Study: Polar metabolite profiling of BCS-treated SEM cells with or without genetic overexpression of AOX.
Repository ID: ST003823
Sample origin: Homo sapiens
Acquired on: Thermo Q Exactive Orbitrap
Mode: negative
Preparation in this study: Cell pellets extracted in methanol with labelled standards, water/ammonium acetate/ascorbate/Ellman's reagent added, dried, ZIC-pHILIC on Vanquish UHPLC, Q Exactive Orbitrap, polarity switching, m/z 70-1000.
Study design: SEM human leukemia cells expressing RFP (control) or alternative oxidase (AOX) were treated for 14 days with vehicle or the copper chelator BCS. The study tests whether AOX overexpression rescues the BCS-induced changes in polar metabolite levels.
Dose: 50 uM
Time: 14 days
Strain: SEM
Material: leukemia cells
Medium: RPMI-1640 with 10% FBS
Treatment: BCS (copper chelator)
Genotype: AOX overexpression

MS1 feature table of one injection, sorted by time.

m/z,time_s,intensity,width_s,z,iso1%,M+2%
149.034,576,7.5e4,15,-,-,-
322.980,576,6.8e4,12,-,-,-
349.059,576,6.6e4,9,-,-,-
360.026,576,6.2e4,15,-,-,-
118.023,576,6.1e4,6,-,-,-
122.033,576,6.1e4,10,-,-,-
135.971,576,5.9e4,9,-,-,-
685.137,576,5.9e4,20,-,-,-
202.003,576,5.6e4,7,-,-,-
545.081,576,5.6e4,13,-,-,-
277.181,576,5.2e4,4,-,-,-
324.065,576,5.2e4,4,-,-,-
535.026,577,1.7e5,20,-,-,-
232.082,577,1.1e5,7,-,-,-
409.008,577,1.0e5,12,-,-,-
338.073,577,6.0e4,10,-,-,-
383.084,577,5.7e4,6,-,-,-
277.943,578,1.2e6,9,1,8,-
102.056,578,1.0e6,10,-,-,-
315.081,578,9.5e5,9,1,11,-
168.028,578,6.6e5,12,-,-,-
119.035,578,5.5e5,51,-,-,-
147.043,578,2.0e5,10,-,-,-
323.062,578,2.0e5,21,-,-,-
315.069,578,2.0e5,7,-,-,-
337.063,578,1.6e5,4,-,-,-
191.011,578,1.1e5,12,-,-,-
331.055,578,1.0e5,6,-,-,-
366.068,578,9.6e4,18,-,-,-
356.976,578,8.7e4,9,-,-,-
96.009,578,8.5e4,19,-,-,-
321.095,578,7.9e4,4,-,-,-
276.072,578,7.8e4,5,-,-,-
100.040,578,7.6e4,12,-,-,-
363.038,578,6.8e4,13,-,-,-
186.026,578,6.7e4,9,-,-,-
412.063,578,6.6e4,7,-,-,-
425.003,578,6.5e4,7,-,-,-
239.129,578,6.4e4,4,-,-,-
316.066,578,6.1e4,4,-,-,-
